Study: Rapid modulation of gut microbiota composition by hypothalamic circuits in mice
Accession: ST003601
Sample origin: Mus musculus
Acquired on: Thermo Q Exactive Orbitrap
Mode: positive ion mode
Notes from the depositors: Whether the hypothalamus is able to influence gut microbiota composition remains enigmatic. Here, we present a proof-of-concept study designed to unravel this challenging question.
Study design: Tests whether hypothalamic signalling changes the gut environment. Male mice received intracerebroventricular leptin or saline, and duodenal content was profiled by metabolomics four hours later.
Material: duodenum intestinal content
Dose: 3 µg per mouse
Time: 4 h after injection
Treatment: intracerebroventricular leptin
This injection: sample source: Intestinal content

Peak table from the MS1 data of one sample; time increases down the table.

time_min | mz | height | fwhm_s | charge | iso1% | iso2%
5.76 | 288.2166 | 1.5e6 | 20 | 1 | 15 | -
5.76 | 480.2772 | 9.3e5 | 39 | 1 | 31 | -
5.76 | 498.2882 | 7.1e5 | 39 | 1 | 29 | -
5.76 | 206.0481 | 4.2e5 | 39 | - | - | -
5.76 | 842.6255 | 2.7e5 | 16 | 1 | 47 | 16
5.76 | 130.1224 | 1.8e5 | 16 | - | - | -
5.76 | 298.2011 | 1.4e5 | 13 | - | - | -
5.76 | 133.3296 | 7.5e4 | 32 | - | - | -
5.76 | 444.3317 | 7.3e4 | 10 | - | - | -
5.76 | 279.1699 | 6.9e4 | 16 | - | - | -
5.76 | 228.1594 | 6.8e4 | 32 | - | - | -
5.76 | 468.2816 | 5.4e4 | 26 | - | - | -
5.76 | 95.0635 | 4.4e4 | 26 | - | - | -
5.82 | 492.1860 | 2.1e5 | 13 | - | - | -
5.82 | 457.3352 | 1.8e5 | 29 | - | - | -
5.82 | 410.1044 | 1.8e5 | 16 | - | - | -
5.82 | 489.2123 | 9.8e4 | 13 | - | - | -
5.82 | 814.5954 | 5.1e4 | 13 | - | - | -
5.87 | 264.1591 | 1.3e6 | 16 | 1 | 16 | -
5.87 | 595.3489 | 9.2e5 | 13 | 1 | 35 | -
5.87 | 176.1281 | 7.3e5 | 10 | - | - | -
5.87 | 174.1488 | 4.1e5 | 13 | - | - | -
5.87 | 190.0498 | 3.5e5 | 16 | - | - | -
5.87 | 206.1175 | 2.5e5 | 13 | - | - | -
5.87 | 114.1277 | 1.4e5 | 13 | - | - | -
5.87 | 260.1237 | 5.6e4 | 13 | - | - | -
5.87 | 383.2287 | 4.3e4 | 16 | - | - | -
5.93 | 116.1069 | 1.0e6 | 13 | - | - | -
5.93 | 593.3329 | 8.4e5 | 13 | 1 | 38 | -
5.93 | 156.1382 | 3.5e5 | 13 | - | - | -
5.93 | 231.1702 | 1.4e5 | 16 | - | - | -
5.93 | 168.1382 | 1.1e5 | 20 | - | - | -
5.93 | 771.3799 | 1.1e5 | 13 | - | - | -
5.93 | 575.3717 | 5.8e4 | 16 | - | - | -
5.98 | 137.0458 | 9.3e5 | 33 | - | - | -
5.98 | 82.0481 | 6.2e5 | 20 | - | - | -
5.98 | 60.0446 | 4.6e5 | 13 | - | - | -
5.98 | 654.3817 | 4.1e5 | 13 | 1 | 41 | -
5.98 | 83.0398 | 3.2e5 | 98 | - | - | -
5.98 | 519.3097 | 2.2e5 | 10 | - | - | -
5.98 | 155.1178 | 1.1e5 | 16 | - | - | -
5.98 | 143.1179 | 6.9e4 | 16 | - | - | -
5.98 | 550.3402 | 5.5e4 | 13 | - | - | -
6.04 | 128.1069 | 1.5e6 | 10 | 1 | 8 | -
6.04 | 88.1120 | 1.4e6 | 13 | - | - | -
6.04 | 456.3315 | 6.6e5 | 29 | - | - | -
6.04 | 373.2076 | 1.6e5 | 17 | - | - | -
6.04 | 167.1178 | 7.3e4 | 40 | - | - | -
6.04 | 517.2830 | 6.6e4 | 17 | - | - | -
6.04 | 133.0763 | 4.5e4 | 20 | - | - | -
6.09 | 496.2721 | 8.5e5 | 20 | 1 | 28 | -
6.09 | 430.3161 | 5.4e5 | 26 | 1 | 26 | -
6.09 | 158.1539 | 1.6e5 | 17 | - | - | -
6.09 | 132.8257 | 1.4e5 | 17 | - | - | -
6.09 | 97.0760 | 5.1e4 | 95 | - | - | -
6.15 | 328.3206 | 1.1e6 | 36 | - | - | -
6.15 | 548.3359 | 7.3e5 | 17 | 1 | 25 | -
6.15 | 391.1972 | 2.2e5 | 13 | - | - | -
6.15 | 478.2624 | 1.5e5 | 17 | 1 | 26 | -
6.15 | 286.2009 | 1.1e5 | 20 | - | - | -
6.15 | 476.3016 | 7.3e4 | 33 | - | - | -
6.20 | 156.1378 | 7.5e5 | 13 | - | - | -
6.20 | 529.2941 | 7.0e5 | 10 | 1 | 28 | -
6.20 | 142.1226 | 6.4e5 | 23 | 1 | 8 | -
6.20 | 82.0483 | 5.3e5 | 20 | - | - | -
6.20 | 486.2555 | 3.7e5 | 13 | - | - | -
6.20 | 205.0818 | 3.6e5 | 13 | - | - | -
6.20 | 343.1973 | 1.2e5 | 13 | - | - | -
6.20 | 555.3140 | 1.2e5 | 20 | 1 | 26 | -
6.20 | 329.1816 | 1.0e5 | 26 | - | - | -
6.20 | 83.0689 | 6.9e4 | 30 | - | - | -
6.20 | 456.2451 | 6.6e4 | 20 | - | - | -
6.26 | 144.9822 | 2.0e6 | 23 | - | - | -
6.26 | 90.0549 | 9.6e5 | 20 | - | - | -
6.26 | 282.2787 | 6.4e5 | 13 | - | - | -
6.26 | 761.3023 | 6.2e5 | 20 | - | - | -
6.26 | 200.1644 | 3.7e5 | 16 | 1 | 11 | -
6.26 | 250.1436 | 3.5e5 | 13 | - | - | -
6.26 | 604.4252 | 2.9e5 | 10 | - | - | -
6.26 | 249.1079 | 2.6e5 | 13 | - | - | -
6.26 | 574.3133 | 2.2e5 | 13 | - | - | -
6.26 | 60.0810 | 2.1e5 | 36 | - | - | -
6.26 | 330.2382 | 1.6e5 | 13 | - | - | -
6.26 | 471.3541 | 1.3e5 | 16 | - | - | -
6.26 | 383.2283 | 1.1e5 | 10 | - | - | -
6.26 | 130.1226 | 7.7e4 | 23 | - | - | -
6.26 | 288.1551 | 7.5e4 | 16 | - | - | -
6.26 | 414.2345 | 6.0e4 | 20 | - | - | -
6.26 | 287.1962 | 4.6e4 | 13 | - | - | -
6.31 | 248.1313 | 7.2e5 | 13 | - | - | -
6.31 | 74.0600 | 3.2e5 | 20 | - | - | -
6.31 | 303.1699 | 2.9e5 | 13 | - | - | -
6.31 | 286.2737 | 2.4e5 | 13 | - | - | -
6.31 | 298.2738 | 2.2e5 | 16 | - | - | -
6.31 | 130.1087 | 1.1e5 | 23 | - | - | -
6.31 | 246.1082 | 1.1e5 | 13 | - | - | -
6.31 | 226.1436 | 9.8e4 | 16 | - | - | -
6.31 | 301.2117 | 9.6e4 | 16 | - | - | -
6.31 | 145.1084 | 4.4e4 | 13 | - | - | -
6.37 | 480.2773 | 2.1e6 | 23 | 1 | 28 | 3
6.37 | 144.9821 | 1.8e6 | 13 | - | - | -
6.37 | 172.1331 | 1.0e6 | 13 | - | - | -
6.37 | 144.1383 | 9.5e5 | 17 | 1 | 8 | -
6.37 | 104.0705 | 5.5e5 | 43 | - | - | -
6.37 | 142.0863 | 4.7e5 | 20 | - | - | -
6.37 | 72.0808 | 4.1e5 | 46 | - | - | -
6.37 | 358.2584 | 4.0e5 | 26 | 1 | 22 | -
6.37 | 454.3162 | 2.7e5 | 23 | - | - | -
6.37 | 237.1919 | 2.1e5 | 10 | - | - | -
6.37 | 274.2010 | 1.6e5 | 23 | - | - | -
6.37 | 350.2070 | 1.5e5 | 13 | - | - | -
6.37 | 149.1487 | 1.2e5 | 17 | - | - | -
6.37 | 416.3002 | 1.1e5 | 10 | - | - | -
6.37 | 149.1073 | 7.6e4 | 33 | - | - | -
6.42 | 428.3003 | 2.0e6 | 10 | 1 | 26 | -
6.42 | 402.2847 | 1.7e6 | 10 | - | - | -
6.42 | 363.1328 | 1.3e6 | 13 | - | - | -
6.42 | 166.0723 | 1.2e6 | 13 | - | - | -
6.42 | 398.2897 | 7.8e5 | 10 | - | - | -
6.42 | 218.1134 | 7.3e5 | 13 | - | - | -
6.42 | 164.0739 | 6.2e5 | 13 | - | - | -
6.42 | 275.1750 | 6.0e5 | 13 | - | - | -
6.42 | 213.1232 | 4.3e5 | 23 | 1 | 18 | -
6.42 | 83.0807 | 3.7e5 | 36 | - | - | -
6.42 | 67.0418 | 2.7e5 | 46 | - | - | -
6.42 | 201.0870 | 2.6e5 | 13 | - | - | -
6.42 | 450.2845 | 2.5e5 | 13 | - | - | -
6.42 | 804.5900 | 2.4e5 | 16 | - | - | -
6.42 | 593.3335 | 2.3e5 | 26 | - | - | -
6.42 | 866.6259 | 2.2e5 | 13 | - | - | -
6.42 | 511.2869 | 1.9e5 | 13 | - | - | -
6.42 | 246.1598 | 1.8e5 | 13 | - | - | -
6.42 | 356.2428 | 1.7e5 | 20 | - | - | -
6.42 | 202.0897 | 1.3e5 | 23 | - | - | -
6.42 | 264.1704 | 1.0e5 | 10 | - | - | -
6.42 | 70.0653 | 9.7e4 | 23 | - | - | -
6.42 | 342.2383 | 4.4e4 | 20 | - | - | -
6.48 | 776.5582 | 1.7e6 | 13 | 1 | 48 | 24
6.48 | 217.1546 | 1.4e6 | 13 | - | - | -
6.48 | 122.0964 | 6.9e5 | 13 | - | - | -
6.48 | 774.5422 | 5.1e5 | 13 | 1 | 61 | -
6.48 | 302.3049 | 4.8e5 | 13 | - | - | -
6.48 | 166.0532 | 4.2e5 | 13 | - | - | -
6.48 | 300.1993 | 3.1e5 | 13 | - | - | -
6.48 | 412.2689 | 2.0e5 | 20 | - | - | -
6.48 | 241.1213 | 1.4e5 | 10 | - | - | -
6.48 | 126.0218 | 1.3e5 | 13 | - | - | -
6.48 | 384.2737 | 8.7e4 | 20 | - | - | -
6.48 | 112.1120 | 7.8e4 | 16 | - | - | -
6.48 | 61.0286 | 7.1e4 | 36 | - | - | -
6.53 | 752.5581 | 1.9e6 | 13 | 1 | 47 | -
6.53 | 400.2690 | 8.1e5 | 13 | - | - | -
6.53 | 60.0447 | 6.8e5 | 33 | - | - | -
6.53 | 442.3523 | 4.6e5 | 23 | 1 | 29 | -
6.53 | 359.1921 | 4.4e5 | 13 | 1 | 16 | -
6.53 | 780.5891 | 4.0e5 | 20 | 1 | 50 | -
6.53 | 438.3210 | 1.1e5 | 13 | - | - | -
6.53 | 344.2430 | 1.0e5 | 17 | - | - | -
6.53 | 398.2534 | 9.3e4 | 20 | - | - | -
6.53 | 722.5110 | 5.9e4 | 10 | - | - | -
6.59 | 358.2696 | 1.9e6 | 13 | 1 | 19 | -
6.59 | 766.5371 | 1.5e6 | 17 | 1 | 47 | -
6.59 | 790.5371 | 5.4e5 | 13 | 1 | 57 | -
6.59 | 165.1022 | 1.8e5 | 13 | - | - | -
6.59 | 216.1593 | 1.7e5 | 13 | - | - | -
6.59 | 167.1542 | 1.3e5 | 17 | - | - | -
6.59 | 806.6040 | 9.4e4 | 23 | 1 | 45 | -
6.59 | 386.2029 | 8.1e4 | 13 | - | - | -
6.64 | 764.5218 | 1.5e6 | 13 | 1 | 51 | -
6.64 | 440.3368 | 5.5e5 | 17 | 1 | 24 | -
6.64 | 782.5674 | 1.1e5 | 20 | - | - | -
6.64 | 374.2535 | 5.7e4 | 13 | - | - | -
6.64 | 489.3069 | 5.5e4 | 33 | - | - | -
6.64 | 258.1699 | 4.5e4 | 13 | - | - | -
6.70 | 298.1142 | 7.7e5 | 13 | - | - | -
6.70 | 700.5269 | 6.9e5 | 10 | 1 | 35 | 15
6.70 | 444.3681 | 4.7e5 | 23 | 1 | 24 | -
6.70 | 754.5697 | 4.2e5 | 20 | 1 | 55 | -
6.70 | 728.5579 | 3.3e5 | 13 | - | - | -
6.70 | 83.0817 | 2.5e5 | 13 | - | - | -
6.70 | 542.2930 | 2.4e5 | 13 | - | - | -
6.70 | 796.5836 | 2.3e5 | 13 | 1 | 23 | -
6.70 | 782.6034 | 2.3e5 | 13 | 1 | 46 | -
6.70 | 754.5363 | 1.6e5 | 13 | - | - | -
6.70 | 414.3211 | 1.4e5 | 20 | - | - | -
6.70 | 316.2227 | 1.0e5 | 13 | - | - | -
6.75 | 61.0399 | 2.1e6 | 17 | - | - | -
6.75 | 74.0964 | 6.5e5 | 17 | - | - | -
6.75 | 416.3366 | 6.3e5 | 17 | 1 | 30 | -
6.75 | 455.3220 | 1.1e5 | 20 | - | - | -
6.81 | 82.7269 | 3.1e5 | 13 | - | - | -
6.81 | 730.5360 | 2.5e5 | 13 | - | - | -
6.81 | 759.5713 | 7.0e4 | 13 | - | - | -
6.87 | 142.1226 | 2.0e6 | 13 | 1 | 8 | -
6.87 | 130.1590 | 5.3e5 | 20 | - | - | -
6.87 | 345.2574 | 4.2e5 | 16 | - | - | -
6.87 | 386.2895 | 3.2e5 | 13 | 1 | 21 | -
6.87 | 412.3055 | 2.0e5 | 10 | - | - | -
6.87 | 103.0946 | 1.2e5 | 76 | - | - | -
6.87 | 730.5720 | 9.9e4 | 13 | - | - | -
6.92 | 316.2115 | 7.8e5 | 13 | - | - | -
6.92 | 216.1593 | 7.1e5 | 13 | - | - | -
6.92 | 772.5835 | 5.8e5 | 10 | 1 | 40 | -
6.92 | 154.0862 | 5.7e5 | 13 | - | - | -
6.92 | 388.3052 | 5.4e5 | 10 | - | - | -
6.92 | 392.2539 | 4.2e5 | 10 | - | - | -
6.92 | 372.2373 | 3.8e5 | 19 | - | - | -
6.92 | 79.0290 | 3.7e5 | 23 | - | - | -
6.92 | 443.3228 | 3.5e5 | 13 | - | - | -
6.92 | 593.3332 | 2.7e5 | 13 | - | - | -
6.92 | 852.5591 | 2.4e5 | 10 | - | - | -
6.92 | 174.1237 | 2.2e5 | 13 | - | - | -
6.92 | 158.1175 | 1.9e5 | 13 | - | - | -
6.92 | 369.3510 | 1.1e5 | 108 | - | - | -
6.92 | 244.1287 | 9.8e4 | 10 | - | - | -
6.92 | 87.0552 | 7.9e4 | 56 | - | - | -
6.92 | 561.3568 | 5.1e4 | 13 | - | - | -
6.92 | 425.3364 | 5.0e4 | 23 | - | - | -
6.97 | 279.1699 | 1.6e6 | 13 | 1 | 18 | -
6.97 | 595.3475 | 2.6e5 | 13 | - | - | -
6.97 | 534.3451 | 2.3e5 | 23 | - | - | -
7.03 | 102.0913 | 2.0e6 | 112 | - | - | -
7.03 | 462.2663 | 1.1e6 | 23 | 1 | 29 | -
7.03 | 536.3249 | 7.8e5 | 26 | 1 | 22 | -
7.03 | 332.2439 | 3.9e5 | 10 | - | - | -
7.03 | 133.3296 | 2.6e5 | 26 | - | - | -
7.03 | 302.1958 | 1.1e5 | 13 | - | - | -
7.03 | 133.5803 | 9.5e4 | 23 | - | - | -
7.03 | 533.6524 | 9.4e4 | 23 | - | - | -
7.03 | 226.6581 | 8.1e4 | 19 | - | - | -
7.03 | 256.2632 | 6.6e4 | 76 | - | - | -
7.03 | 146.0923 | 5.6e4 | 16 | - | - | -
7.03 | 400.3207 | 4.3e4 | 43 | - | - | -
7.08 | 480.2772 | 1.8e6 | 23 | 1 | 29 | 4
7.08 | 84.0574 | 1.5e6 | 56 | - | - | -
7.08 | 104.0705 | 5.6e5 | 40 | - | - | -
7.08 | 83.0807 | 5.4e5 | 59 | - | - | -
7.08 | 550.3500 | 2.1e5 | 13 | - | - | -
7.08 | 61.0286 | 1.3e5 | 39 | - | - | -
7.08 | 514.2821 | 1.2e5 | 23 | - | - | -
7.08 | 280.2631 | 5.8e4 | 99 | - | - | -
7.08 | 355.2833 | 5.6e4 | 39 | - | - | -
7.08 | 115.0501 | 4.7e4 | 79 | - | - | -
7.13 | 342.2382 | 1.2e6 | 17 | 1 | 17 | -
7.13 | 531.3097 | 9.0e5 | 13 | 1 | 29 | -
7.13 | 441.3066 | 7.9e5 | 13 | 1 | 23 | -
7.13 | 130.0499 | 4.8e5 | 122 | - | - | -
7.13 | 547.3041 | 4.3e5 | 10 | - | - | -
7.13 | 416.3002 | 3.3e5 | 13 | - | - | -
7.13 | 70.0652 | 3.0e5 | 16 | - | - | -
7.13 | 186.1487 | 1.1e5 | 33 | - | - | -
7.13 | 247.1649 | 9.5e4 | 23 | - | - | -
7.13 | 171.0763 | 7.4e4 | 56 | - | - | -
7.19 | 144.9821 | 1.9e6 | 10 | - | - | -
7.19 | 558.2337 | 1.6e6 | 13 | - | - | -
7.19 | 378.2383 | 1.3e6 | 13 | 1 | 19 | -
7.19 | 304.2115 | 1.1e6 | 13 | 1 | 17 | -
7.19 | 118.1226 | 8.0e5 | 17 | - | - | -
7.19 | 549.3201 | 7.5e5 | 13 | 1 | 27 | -
7.19 | 475.2912 | 6.4e5 | 13 | - | - | -
7.19 | 202.1437 | 5.7e5 | 20 | 1 | 9 | -
7.19 | 288.1550 | 3.8e5 | 13 | - | - | -
7.19 | 174.1488 | 3.2e5 | 13 | - | - | -
7.19 | 194.0924 | 2.9e5 | 13 | - | - | -
7.19 | 173.0920 | 2.8e5 | 23 | - | - | -
7.19 | 342.1906 | 2.3e5 | 13 | - | - | -
7.19 | 168.1382 | 2.3e5 | 17 | - | - | -
7.19 | 428.2502 | 2.2e5 | 13 | - | - | -
7.19 | 386.2029 | 2.2e5 | 10 | - | - | -
7.19 | 528.3754 | 1.8e5 | 20 | - | - | -
7.19 | 213.1595 | 1.2e5 | 30 | - | - | -
7.19 | 359.1921 | 8.9e4 | 40 | - | - | -
7.19 | 473.2776 | 8.5e4 | 13 | - | - | -
7.19 | 100.1119 | 6.6e4 | 36 | - | - | -
7.19 | 152.0584 | 5.6e4 | 16 | - | - | -
7.25 | 100.0756 | 2.1e6 | 43 | - | - | -
7.25 | 114.0913 | 8.8e5 | 16 | - | - | -
7.25 | 72.0808 | 4.9e5 | 23 | - | - | -
7.25 | 235.1109 | 3.5e5 | 13 | - | - | -
7.25 | 429.3073 | 3.3e5 | 13 | 1 | 21 | -
7.25 | 318.2094 | 2.9e5 | 13 | - | - | -
7.25 | 230.1384 | 2.7e5 | 17 | - | - | -
7.25 | 410.2097 | 2.1e5 | 20 | - | - | -
7.25 | 263.1384 | 1.9e5 | 26 | - | - | -
7.25 | 317.2067 | 1.6e5 | 13 | - | - | -
7.25 | 414.2343 | 1.5e5 | 16 | - | - | -
7.25 | 540.3754 | 1.4e5 | 23 | - | - | -
7.25 | 81.0422 | 1.0e5 | 30 | - | - | -
7.25 | 206.0845 | 9.1e4 | 23 | - | - | -
7.25 | 99.0916 | 8.1e4 | 13 | - | - | -
7.25 | 314.2069 | 7.5e4 | 20 | - | - | -
7.25 | 238.1072 | 7.1e4 | 39 | - | - | -
7.25 | 170.1175 | 6.7e4 | 43 | - | - | -
7.25 | 81.0644 | 5.1e4 | 56 | - | - | -
7.30 | 151.0865 | 1.3e6 | 16 | - | - | -
7.30 | 162.0582 | 1.2e6 | 92 | - | - | -
7.30 | 60.0447 | 1.1e6 | 66 | - | - | -
7.30 | 83.0582 | 9.7e5 | 66 | - | - | -
7.30 | 82.0481 | 8.0e5 | 39 | 1 | 12 | -
7.30 | 166.0532 | 7.6e5 | 13 | 1 | 14 | -
7.30 | 812.5431 | 7.5e5 | 10 | 1 | 56 | 18
7.30 | 836.5428 | 5.7e5 | 10 | - | - | -
7.30 | 202.0895 | 5.0e5 | 30 | - | - | -
7.30 | 273.1803 | 4.0e5 | 13 | - | - | -
7.30 | 515.2824 | 4.0e5 | 16 | - | - | -
7.30 | 270.1332 | 2.4e5 | 30 | - | - | -
7.30 | 220.1000 | 2.2e5 | 30 | - | - | -
7.30 | 153.1385 | 2.0e5 | 16 | - | - | -
7.30 | 461.2785 | 2.0e5 | 17 | - | - | -
7.30 | 288.1800 | 1.9e5 | 13 | - | - | -
7.30 | 101.0709 | 1.5e5 | 118 | - | - | -
7.30 | 344.2274 | 1.0e5 | 59 | - | - | -
7.30 | 357.1761 | 8.4e4 | 23 | - | - | -
7.30 | 109.5215 | 8.0e4 | 30 | - | - | -
7.30 | 153.0658 | 7.7e4 | 62 | - | - | -
7.30 | 440.2942 | 7.6e4 | 20 | - | - | -
7.30 | 122.0844 | 7.1e4 | 33 | - | - | -
7.30 | 154.0610 | 6.5e4 | 33 | - | - | -
7.30 | 172.1331 | 6.4e4 | 39 | - | - | -
7.30 | 167.1178 | 5.3e4 | 39 | - | - | -
7.35 | 138.0428 | 1.8e6 | 10 | - | - | -
7.35 | 74.0964 | 1.6e6 | 20 | - | - | -
7.35 | 86.0963 | 1.1e6 | 13 | - | - | -
7.35 | 148.0967 | 6.4e5 | 16 | - | - | -
7.35 | 400.2184 | 5.6e5 | 13 | - | - | -
7.35 | 219.1363 | 4.5e5 | 10 | - | - | -
7.35 | 106.0684 | 4.4e5 | 13 | - | - | -
7.35 | 67.0418 | 4.2e5 | 30 | - | - | -
7.35 | 159.0651 | 3.4e5 | 13 | - | - | -
7.35 | 329.1813 | 2.6e5 | 16 | - | - | -
7.35 | 128.0818 | 2.2e5 | 23 | - | - | -
7.35 | 113.0345 | 1.6e5 | 79 | - | - | -
7.35 | 357.3552 | 1.5e5 | 69 | - | - | -
7.35 | 174.1275 | 1.4e5 | 66 | - | - | -
7.35 | 126.0661 | 1.1e5 | 59 | - | - | -
7.35 | 152.0705 | 9.6e4 | 30 | - | - | -
7.35 | 306.2788 | 8.6e4 | 59 | - | - | -
7.35 | 256.1751 | 8.5e4 | 33 | - | - | -
7.35 | 155.0814 | 8.3e4 | 39 | - | - | -
7.35 | 195.0877 | 8.2e4 | 36 | - | - | -
7.35 | 181.0719 | 8.0e4 | 36 | - | - | -
7.35 | 239.1487 | 7.4e4 | 49 | - | - | -
7.35 | 175.1076 | 6.0e4 | 39 | - | - | -
7.35 | 170.0923 | 5.2e4 | 36 | - | - | -
7.35 | 216.1422 | 4.7e4 | 20 | - | - | -
7.35 | 140.0705 | 4.3e4 | 151 | - | - | -
7.41 | 497.1333 | 2.1e6 | 16 | 1 | 21 | -
7.41 | 514.1598 | 9.5e5 | 16 | 1 | 25 | -
7.41 | 258.1082 | 8.4e5 | 13 | - | - | -
7.41 | 112.0505 | 6.0e5 | 13 | - | - | -
7.41 | 499.2506 | 3.8e5 | 13 | - | - | -
7.41 | 269.1072 | 1.3e5 | 23 | - | - | -
7.41 | 212.1491 | 7.6e4 | 30 | - | - | -
7.41 | 228.1956 | 6.7e4 | 56 | - | - | -
7.41 | 136.0756 | 6.7e4 | 26 | - | - | -
7.41 | 179.0637 | 6.6e4 | 33 | - | - | -
7.41 | 72.0790 | 5.7e4 | 26 | - | - | -
7.41 | 68.0496 | 4.7e4 | 46 | - | - | -
7.46 | 788.5429 | 1.2e6 | 20 | 1 | 49 | 13
7.46 | 443.2244 | 7.0e5 | 10 | - | - | -
7.46 | 350.1011 | 5.9e5 | 20 | - | - | -
7.46 | 73.0761 | 3.6e5 | 13 | - | - | -
7.46 | 439.2910 | 3.0e5 | 23 | - | - | -
7.46 | 171.1491 | 2.3e5 | 59 | - | - | -
7.46 | 165.1021 | 2.2e5 | 23 | - | - | -
7.46 | 514.3017 | 1.7e5 | 16 | - | - | -
7.46 | 72.0444 | 4.3e4 | 59 | - | - | -
7.52 | 118.0862 | 1.9e6 | 26 | - | - | -
7.52 | 189.1232 | 1.8e6 | 13 | - | - | -
7.52 | 130.1590 | 1.7e6 | 56 | - | - | -
7.52 | 222.0971 | 1.5e6 | 13 | - | - | -
7.52 | 505.1926 | 1.4e6 | 13 | - | - | -
7.52 | 204.0865 | 1.1e6 | 13 | - | - | -
7.52 | 148.0426 | 9.3e5 | 89 | - | - | -
7.52 | 352.3205 | 9.1e5 | 405 | 1 | 27 | -
7.52 | 202.1437 | 7.6e5 | 13 | - | - | -
7.52 | 122.0964 | 5.1e5 | 46 | - | - | -
7.52 | 70.0652 | 4.3e5 | 23 | - | - | -
7.52 | 332.1886 | 3.8e5 | 10 | - | - | -
7.52 | 60.0809 | 3.4e5 | 46 | - | - | -
7.52 | 86.0599 | 2.7e5 | 62 | - | - | -
7.52 | 186.0760 | 2.4e5 | 13 | - | - | -
7.52 | 529.2615 | 2.3e5 | 13 | - | - | -
7.52 | 144.0655 | 2.2e5 | 79 | - | - | -
7.52 | 168.0767 | 1.9e5 | 89 | - | - | -
7.52 | 122.0600 | 1.8e5 | 23 | - | - | -
7.52 | 126.0549 | 1.6e5 | 23 | - | - | -
7.52 | 83.0669 | 1.5e5 | 30 | - | - | -
7.52 | 558.3854 | 1.3e5 | 23 | - | - | -
7.52 | 459.2633 | 1.2e5 | 36 | - | - | -
7.52 | 83.0688 | 1.2e5 | 46 | - | - | -
7.52 | 226.1185 | 1.1e5 | 36 | - | - | -
7.52 | 164.0540 | 9.5e4 | 56 | - | - | -
7.52 | 82.0527 | 9.1e4 | 85 | - | - | -
7.52 | 139.1230 | 8.8e4 | 13 | - | - | -
7.52 | 377.3236 | 8.6e4 | 82 | - | - | -
7.52 | 185.1284 | 8.5e4 | 23 | - | - | -
7.52 | 199.1805 | 8.0e4 | 20 | - | - | -
7.52 | 372.3104 | 7.6e4 | 36 | - | - | -
7.52 | 126.0913 | 6.5e4 | 20 | - | - | -
